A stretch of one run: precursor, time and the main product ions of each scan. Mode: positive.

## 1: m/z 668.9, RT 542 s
668.8 198
648.4 230
638.9 238
613.4 194
588.8 163
533.1 210
474.9 166
468.3 186
440.9 194
434.9 178
430.9 178
415.8 174
377.2 174
311.3 254
305.2 174
283.3 297
281.2 182
266.1 194
257.2 178
235.1 206
234.2 182
227.0 178
227.0 999
191.0 194
162.9 178
159.0 500
141.0 186
91.0 178

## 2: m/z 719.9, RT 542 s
715.5 231
684.5 266
682.4 166
674.8 179
645.5 201
505.4 188
503.4 262
470.9 175
467.9 236
452.8 170
448.3 166
439.3 179
427.9 179
402.8 236
391.1 188
375.3 183
362.9 188
334.8 166
319.2 179
258.9 192
256.8 244
243.9 183
230.9 161
228.9 183
227.0 506
210.1 161
159.0 999
133.0 192

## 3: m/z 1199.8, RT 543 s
1199.9 204
1199.8 999
1022.8 180
942.8 204
929.7 168
902.3 223
888.2 235
841.9 145
786.4 145
767.8 215
738.4 176
692.1 149
589.7 157
480.3 168
430.9 141
416.2 208
367.2 153
362.9 157
317.9 161
294.9 165
243.9 168
227.0 576
220.2 176
219.2 227
159.0 341
143.4 145
91.0 192
65.1 176

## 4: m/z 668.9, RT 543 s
666.8 526
650.5 505
649.8 652
644.1 505
638.8 558
634.9 599
626.4 431
501.5 610
404.8 505
362.9 484
329.2 747
325.1 505
309.3 473
298.9 599
283.3 683
262.3 505
261.9 536
227.0 999
205.2 473
205.1 505
184.9 421
171.1 484
159.0 967
155.1 484
135.2 421
95.3 484
57.0 431
54.6 505

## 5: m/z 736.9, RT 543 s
736.5 167
736.5 163
692.5 198
685.8 213
669.4 163
560.9 205
509.1 152
461.9 152
423.2 175
399.2 156
362.9 289
353.2 156
343.3 186
332.9 156
303.1 163
299.1 171
274.2 175
227.5 152
227.0 581
221.6 186
193.1 198
174.0 171
159.0 156
159.0 999
123.9 163
99.3 198
95.8 235
90.4 163

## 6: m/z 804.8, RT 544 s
803.0 173
802.9 194
801.8 146
801.6 153
728.0 149
727.5 194
716.4 146
678.8 149
566.9 153
560.8 153
548.8 156
464.9 166
456.9 146
430.9 420
362.9 205
361.2 160
331.9 142
294.9 149
257.0 180
242.9 156
227.0 999
189.1 191
181.3 166
160.4 229
159.0 250
149.7 163
80.3 170
59.7 215

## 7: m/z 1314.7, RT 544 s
977.2 215
906.8 307
874.8 210
792.8 193
772.9 202
703.9 184
702.9 259
636.9 219
635.9 219
635.9 193
611.6 237
571.1 184
567.0 202
566.9 219
498.9 223
431.9 223
430.9 372
362.9 237
347.0 259
340.9 228
317.2 184
294.9 215
226.9 999
220.6 202
159.0 223
159.0 408
132.4 237
67.0 206

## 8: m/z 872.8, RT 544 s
651.6 192
647.4 179
634.9 278
618.2 175
552.8 201
527.5 230
524.9 230
524.8 175
466.2 196
430.9 337
406.9 188
397.0 192
388.9 179
379.9 209
366.9 196
363.9 192
333.0 235
323.1 184
257.1 192
230.9 171
227.0 999
221.1 218
211.1 192
181.0 218
177.1 192
159.0 337
135.0 205
46.6 196

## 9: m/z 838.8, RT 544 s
839.0 27
828.2 33
803.6 32
783.7 27
781.7 27
739.6 32
634.5 30
557.5 27
435.0 26
430.9 69
362.9 194
355.9 28
294.9 29
259.9 27
255.7 27
229.0 57
228.0 65
227.0 999
224.4 27
162.9 26
159.0 401
140.0 25
137.7 30
134.0 26
132.2 30
111.2 26
110.4 30
58.0 27

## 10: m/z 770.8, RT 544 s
768.7 101
750.8 76
711.7 67
556.9 66
498.9 67
370.9 70
363.0 66
362.9 211
328.0 67
315.2 62
314.0 66
313.0 65
298.9 96
294.9 66
228.0 114
227.0 999
226.8 80
221.0 62
181.1 70
179.6 73
175.1 67
159.0 361
151.1 74
121.2 70
119.1 76
107.0 72
96.3 83
48.0 77

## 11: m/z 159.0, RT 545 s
145.1 999
139.1 549
115.5 55

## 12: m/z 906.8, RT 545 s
839.6 93
771.0 86
728.8 95
704.5 77
645.1 86
640.8 79
498.9 195
430.9 350
362.9 398
317.2 81
294.9 307
253.2 81
252.9 91
234.0 100
227.0 999
175.2 79
175.0 75
161.2 84
159.0 482
153.0 79
151.5 84
135.0 84
126.4 91
125.0 86
124.1 108
92.3 99
91.0 100
85.0 86

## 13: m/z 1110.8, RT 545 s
876.8 117
830.8 114
772.8 127
752.8 127
703.7 106
637.0 132
634.9 262
568.9 106
566.9 239
563.1 106
517.4 122
501.5 135
498.9 201
451.2 109
430.9 469
425.3 156
416.9 132
383.9 125
362.9 363
357.7 140
320.9 106
294.9 106
240.0 119
228.0 132
227.0 999
159.0 119
145.5 111
54.7 135

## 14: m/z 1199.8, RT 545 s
1199.8 999
921.6 226
881.8 205
823.8 164
820.8 175
807.6 130
745.2 164
742.8 137
735.8 130
626.9 140
619.8 130
586.6 185
583.9 130
556.8 147
435.2 130
430.9 150
392.5 198
368.9 157
362.9 127
226.9 800
219.2 219
191.6 144
176.0 130
159.0 188
134.6 150
117.7 171
112.9 144
47.5 137

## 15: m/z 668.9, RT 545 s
669.1 263
666.8 206
639.8 149
627.7 225
625.5 202
596.4 153
566.0 236
463.1 175
445.3 153
432.9 149
399.4 221
365.2 160
362.9 179
361.2 175
329.2 229
318.9 160
312.3 153
277.2 233
230.9 149
227.9 137
227.0 999
208.9 141
205.0 145
179.1 156
171.0 149
159.0 244
149.1 187
148.1 160

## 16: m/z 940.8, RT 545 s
940.8 274
924.8 317
839.4 242
798.7 263
777.7 220
703.8 247
674.4 258
634.9 328
536.4 274
498.9 376
491.9 226
488.8 231
461.1 242
432.9 226
431.9 215
430.9 295
420.8 285
385.4 311
361.2 231
352.8 242
324.2 220
252.9 285
230.0 242
226.9 999
159.0 483
155.6 252
135.0 349
75.0 242

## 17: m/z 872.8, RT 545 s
869.9 182
770.6 166
733.3 174
703.9 178
661.8 218
599.5 194
591.8 174
566.9 162
507.1 178
499.9 162
498.9 162
434.9 186
431.9 170
430.9 623
362.9 570
357.3 174
352.8 182
349.5 178
327.6 190
294.9 251
291.9 202
243.9 170
228.0 283
227.0 999
176.5 174
160.1 214
159.0 473
70.7 186

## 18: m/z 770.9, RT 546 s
770.5 29
768.7 42
751.1 29
523.3 29
487.4 29
430.9 40
385.1 28
376.0 29
372.2 28
363.1 35
362.9 119
336.9 30
298.9 56
294.9 38
230.9 29
228.0 52
227.0 999
226.3 29
177.0 33
160.0 27
159.0 454
148.9 29
130.6 32
130.5 31
119.7 30
107.9 26
106.9 26
88.5 32

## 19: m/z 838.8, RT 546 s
765.8 47
631.5 45
576.3 48
566.9 45
516.3 43
511.4 43
507.4 46
430.9 88
385.2 45
362.9 206
306.9 43
294.9 155
228.0 83
227.0 999
226.9 48
226.7 44
223.3 42
199.3 55
197.0 44
161.7 48
160.5 67
159.0 448
157.7 49
146.0 66
122.3 46
83.6 44
68.2 45
51.8 56

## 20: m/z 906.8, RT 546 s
796.7 53
794.6 51
591.3 59
566.9 56
501.9 49
498.9 73
444.1 60
430.9 243
363.0 61
362.9 592
354.6 48
298.9 55
294.9 87
293.2 49
228.0 58
226.9 999
184.9 53
173.4 49
162.9 60
159.0 189
140.2 68
96.4 47
91.0 61
88.6 50
81.5 55
76.4 48
67.5 51
61.5 48

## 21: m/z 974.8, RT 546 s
918.1 56
735.7 64
709.6 80
634.9 72
623.8 60
566.9 74
431.9 80
430.9 312
418.2 59
377.4 70
362.9 545
294.9 167
264.9 67
242.9 88
229.0 62
229.0 62
228.0 106
227.0 999
187.0 62
160.0 68
159.0 94
155.0 64
132.8 63
129.1 63
98.6 78
72.9 83
49.7 62
48.2 60

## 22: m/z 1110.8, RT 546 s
1054.2 94
773.2 104
702.8 129
638.9 94
634.9 142
592.8 94
566.9 131
557.5 85
531.4 85
498.9 119
459.4 88
445.4 88
439.3 86
431.9 102
430.9 271
362.9 400
301.2 98
295.0 98
294.9 154
260.2 100
230.9 108
229.0 85
227.0 999
188.2 90
160.0 85
159.0 246
96.4 98
76.9 92

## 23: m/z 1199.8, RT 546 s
1199.8 790
1199.8 999
836.7 296
662.8 226
634.9 238
624.8 232
567.6 238
518.2 238
456.8 221
447.9 226
430.9 261
425.9 238
419.3 226
397.2 285
388.9 221
369.4 221
362.9 256
361.2 215
352.9 331
351.5 267
227.0 529
220.2 320
215.0 250
189.4 285
159.0 238
95.8 261
91.0 209
60.7 215

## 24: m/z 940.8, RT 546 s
898.7 145
868.7 156
778.2 141
756.4 141
676.6 141
660.9 145
629.6 159
507.2 141
506.4 141
489.4 148
466.2 138
447.3 156
443.8 163
433.3 145
431.0 174
364.9 156
362.9 156
298.9 156
296.9 159
294.9 138
272.0 152
249.1 170
227.0 999
226.5 138
159.0 358
129.3 221
123.0 181
107.0 156

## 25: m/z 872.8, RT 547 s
864.7 173
735.3 197
649.3 201
648.5 229
640.8 193
566.9 269
556.8 177
499.9 193
498.9 301
433.3 201
430.9 510
378.9 173
362.9 281
349.3 173
330.2 245
320.9 221
308.3 173
294.9 365
284.9 180
251.1 177
227.0 999
208.1 213
197.1 173
195.6 173
172.7 180
159.0 554
150.8 241
134.0 180

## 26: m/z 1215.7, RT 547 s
1215.8 645
1215.7 550
1161.2 266
856.7 285
814.6 417
806.6 259
796.9 291
783.8 291
699.3 417
634.9 266
608.9 285
598.1 443
565.4 329
556.8 259
521.8 285
492.9 253
488.8 310
430.9 297
420.8 322
362.9 360
319.2 272
312.9 272
228.0 354
227.0 253
227.0 999
159.0 386
148.3 424
124.1 291

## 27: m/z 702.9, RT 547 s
702.9 38
687.5 35
610.4 33
601.5 38
570.7 50
499.0 33
474.8 34
442.2 36
434.9 33
434.9 42
430.9 64
371.2 41
362.9 95
300.8 35
298.9 90
294.9 36
252.9 36
228.0 113
227.0 999
225.6 33
166.3 35
162.9 32
160.0 48
159.0 839
157.0 34
117.7 38
91.0 83
72.5 32

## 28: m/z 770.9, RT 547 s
768.5 55
733.7 60
733.3 37
655.5 42
566.9 37
491.3 49
430.9 149
362.9 225
354.9 41
318.2 38
294.9 57
282.2 42
273.1 36
265.1 38
229.0 66
227.9 59
227.0 999
226.7 41
195.3 41
193.1 37
163.2 51
159.0 412
141.6 47
91.0 44
76.9 37
66.2 40
56.8 39
48.2 43

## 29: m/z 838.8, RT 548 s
838.6 79
804.5 74
783.7 70
775.6 65
685.4 66
566.9 83
483.4 62
431.0 65
430.9 237
362.9 752
360.0 94
295.0 77
294.9 232
276.5 64
249.1 70
228.0 90
227.0 999
226.4 62
214.7 77
211.3 69
193.1 62
173.1 81
172.5 77
168.9 70
159.0 474
152.9 81
103.0 66
70.9 64

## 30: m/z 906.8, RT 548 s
634.9 71
609.5 57
566.9 91
498.9 73
475.3 64
434.9 60
431.0 99
430.9 354
363.9 84
362.9 352
307.1 65
294.9 121
276.9 78
245.0 57
243.9 59
228.0 96
227.0 999
216.4 65
208.2 79
194.1 67
159.0 245
149.8 60
126.0 60
109.1 63
103.4 68
93.0 58
73.2 62
46.1 60

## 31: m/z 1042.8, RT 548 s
1017.2 74
685.5 63
634.9 105
629.2 66
613.5 63
566.9 102
498.9 148
431.9 91
430.9 174
395.2 63
381.9 66
366.5 66
363.0 71
362.9 198
298.1 75
294.9 236
227.9 63
227.0 999
207.1 66
183.6 89
159.0 263
145.5 83
133.5 65
114.9 69
91.0 77
76.9 65
69.5 84
56.1 78

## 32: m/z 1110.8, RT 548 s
944.6 138
940.5 121
906.8 143
744.8 116
732.7 124
634.9 165
634.0 127
622.8 116
592.8 135
591.4 127
567.9 198
509.2 116
502.9 113
500.0 118
434.9 118
430.9 550
364.0 113
362.9 578
297.0 124
294.9 168
243.9 113
226.9 999
159.0 355
123.2 121
106.0 154
95.1 157
81.3 110
76.2 127

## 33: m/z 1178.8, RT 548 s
1155.0 157
770.8 259
736.8 179
690.9 200
688.6 160
634.9 288
566.9 248
566.8 153
499.9 171
498.9 259
469.9 150
430.9 478
417.8 168
397.2 160
363.9 160
362.9 529
324.1 160
257.2 219
229.0 186
228.0 157
227.0 999
196.4 160
160.0 171
159.0 150
159.0 419
99.5 262
83.2 168
72.7 150

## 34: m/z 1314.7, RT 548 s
1276.9 308
1169.2 325
1132.3 273
1106.3 256
1045.8 267
940.4 308
898.8 256
896.8 256
878.8 256
723.6 232
717.3 244
661.8 366
660.8 296
634.9 395
573.3 290
566.9 511
498.9 540
490.0 372
473.2 285
430.9 436
362.9 999
326.3 244
227.0 993
215.9 285
161.0 244
159.0 645
113.9 325
49.6 302

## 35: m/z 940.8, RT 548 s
871.7 225
692.8 361
683.7 189
671.5 197
656.7 189
637.1 197
584.9 213
526.3 205
506.8 197
498.9 209
430.9 550
382.3 205
362.9 333
361.2 193
329.2 197
303.2 241
294.9 281
281.1 221
271.0 193
247.1 185
242.9 193
227.7 193
227.0 999
159.5 193
159.0 779
158.9 237
83.8 237
83.0 201

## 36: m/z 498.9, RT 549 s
496.8 131
496.3 140
496.3 96
433.3 93
391.7 93
383.1 96
375.2 93
358.2 101
331.3 112
252.9 110
232.9 104
230.9 372
227.0 561
218.1 88
216.9 145
206.1 123
188.9 99
184.9 126
181.0 112
162.9 290
161.3 112
160.0 112
159.0 999
158.8 96
144.9 88
139.1 161
136.9 131
91.0 110

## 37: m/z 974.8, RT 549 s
856.8 51
728.3 51
702.9 81
635.9 57
634.9 93
566.9 69
501.9 85
498.9 126
452.2 52
432.9 75
431.9 61
431.0 52
430.9 209
430.2 51
362.9 491
362.4 52
345.2 63
341.8 51
294.9 75
228.0 79
227.0 50
227.0 999
217.0 64
186.7 57
166.6 53
159.0 158
148.6 50
50.9 56

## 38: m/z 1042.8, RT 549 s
1011.2 98
946.8 98
770.9 111
651.9 104
598.2 96
566.9 165
531.5 83
498.9 253
468.4 92
430.9 401
407.0 83
370.2 80
362.9 240
296.0 78
294.9 161
292.1 91
231.0 107
228.0 163
227.0 999
213.0 80
185.6 87
167.8 102
159.0 481
146.2 80
143.9 76
142.2 85
61.7 78
59.4 83

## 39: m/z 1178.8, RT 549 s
894.2 112
867.5 114
864.8 107
770.8 179
645.2 105
634.9 229
582.8 114
566.9 434
527.5 119
498.9 539
493.2 107
479.4 124
465.2 102
430.9 398
411.1 105
406.9 134
363.9 153
363.0 205
362.9 391
294.9 160
229.0 129
228.0 105
227.2 107
227.0 999
218.9 112
125.8 107
104.0 134
61.7 126

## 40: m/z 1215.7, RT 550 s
1215.7 999
1148.6 236
898.2 209
773.3 270
770.9 188
734.7 205
695.1 192
634.9 205
608.9 205
575.3 222
566.9 188
556.8 196
437.2 183
430.9 183
405.0 227
389.9 179
377.1 205
362.9 209
329.2 175
315.2 214
294.9 284
242.9 201
226.9 432
191.3 188
159.0 240
140.3 175
91.0 179
86.2 175

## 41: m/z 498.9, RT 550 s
495.3 160
361.3 114
338.9 107
329.2 130
320.9 143
298.9 94
252.9 91
230.9 156
228.8 65
227.5 59
227.0 452
226.6 75
188.8 160
184.9 120
163.3 39
162.9 280
161.2 62
160.0 160
159.6 59
159.3 42
159.0 999
144.9 140
107.1 172
105.1 172
91.0 199
87.4 143
75.5 33
60.5 130

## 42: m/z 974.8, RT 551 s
972.4 87
754.7 83
699.0 83
660.2 83
590.1 87
566.9 85
519.8 83
500.9 151
499.2 94
498.9 159
431.9 83
430.9 692
429.5 96
406.9 92
395.2 104
363.9 90
363.0 83
362.9 399
294.9 421
242.9 81
227.0 999
225.0 83
166.4 106
163.2 120
159.0 81
159.0 208
96.4 87
91.7 87

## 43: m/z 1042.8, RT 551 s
1026.0 115
1012.8 171
975.9 134
810.8 120
685.5 182
662.9 144
605.7 134
592.8 120
499.0 158
498.9 206
475.9 139
465.2 139
430.9 772
395.2 125
362.9 302
347.2 134
298.9 115
289.5 166
242.9 136
234.0 120
227.0 999
226.4 115
209.6 147
162.4 139
159.0 427
121.3 125
108.0 144
68.1 171

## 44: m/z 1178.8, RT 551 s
1081.7 134
904.8 110
838.9 190
738.6 108
702.9 98
702.2 141
643.3 115
634.9 113
611.3 96
602.4 115
566.9 225
499.0 113
498.9 239
434.8 94
431.9 124
431.0 108
430.9 284
397.2 145
363.0 101
362.9 431
360.7 113
294.9 174
242.9 103
227.0 999
165.6 94
159.0 117
159.0 202
158.6 96

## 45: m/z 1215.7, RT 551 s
1215.8 356
989.1 123
906.8 112
886.9 112
878.8 123
840.2 121
770.9 121
744.2 123
643.2 152
631.4 146
613.1 115
601.2 149
566.9 135
556.6 178
498.9 115
465.2 221
338.9 123
329.2 121
315.9 115
271.0 132
269.0 146
242.9 290
226.9 999
174.9 121
159.0 166
94.1 178
91.0 118
90.2 115

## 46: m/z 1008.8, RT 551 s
987.0 177
790.6 165
761.8 177
669.2 157
630.5 177
600.8 230
566.9 262
531.3 169
488.3 157
470.9 177
465.2 387
447.9 185
432.9 242
430.9 250
415.0 210
393.2 205
362.9 161
330.3 262
329.2 189
311.9 189
306.2 161
231.0 185
227.0 177
227.0 999
178.6 197
176.9 173
167.0 250
159.0 222

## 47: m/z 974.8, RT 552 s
906.6 122
703.5 110
702.9 142
572.2 120
499.0 103
498.9 211
480.3 125
465.2 125
432.9 135
430.9 409
411.1 108
364.9 113
363.9 115
363.3 105
362.9 399
329.2 220
240.6 108
229.0 215
228.0 208
227.0 999
162.9 113
161.9 127
161.0 110
159.0 191
155.1 110
146.3 105
95.1 122
56.4 105

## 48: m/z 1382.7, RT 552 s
1017.8 450
994.9 461
974.7 428
970.6 450
888.9 680
864.8 428
828.8 483
770.9 439
568.9 505
566.9 494
558.5 472
543.2 450
528.8 428
465.2 692
436.9 461
430.9 670
381.9 516
363.0 549
362.9 999
243.9 428
242.9 439
227.0 834
227.0 692
216.9 615
198.5 626
159.0 450
139.5 724
91.0 494

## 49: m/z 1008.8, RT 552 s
984.0 147
943.5 147
920.8 159
847.1 147
839.8 204
687.6 163
647.5 167
602.2 159
465.2 285
458.9 167
444.3 155
430.9 167
398.2 245
395.0 171
371.2 135
363.9 208
332.9 188
329.3 163
329.2 159
322.6 139
316.4 167
297.7 147
248.1 188
242.9 159
227.0 999
174.9 200
162.9 163
159.0 518

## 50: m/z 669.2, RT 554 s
669.6 286
669.4 300
669.4 306
667.5 373
648.8 400
644.4 273
614.5 293
608.5 320
549.6 353
531.5 326
430.9 413
426.8 340
397.2 306
366.8 346
330.2 519
329.2 579
329.2 273
326.9 286
312.3 280
283.3 266
253.1 373
230.9 280
226.9 999
204.0 366
200.5 426
184.9 266
159.0 313
139.1 300

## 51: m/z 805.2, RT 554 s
787.7 390
771.5 366
660.9 357
655.7 317
637.1 317
560.0 390
519.5 333
467.3 430
466.2 309
465.2 682
430.9 333
420.8 422
398.2 422
397.3 463
366.9 325
365.2 366
348.9 300
345.2 341
331.3 317
331.2 341
329.2 966
301.7 398
265.1 479
245.6 349
227.0 999
217.1 390
164.9 309
159.0 512

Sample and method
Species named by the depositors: Actinomyces
MS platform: maXis
Title: ICBG Stuffs Upload
Accession: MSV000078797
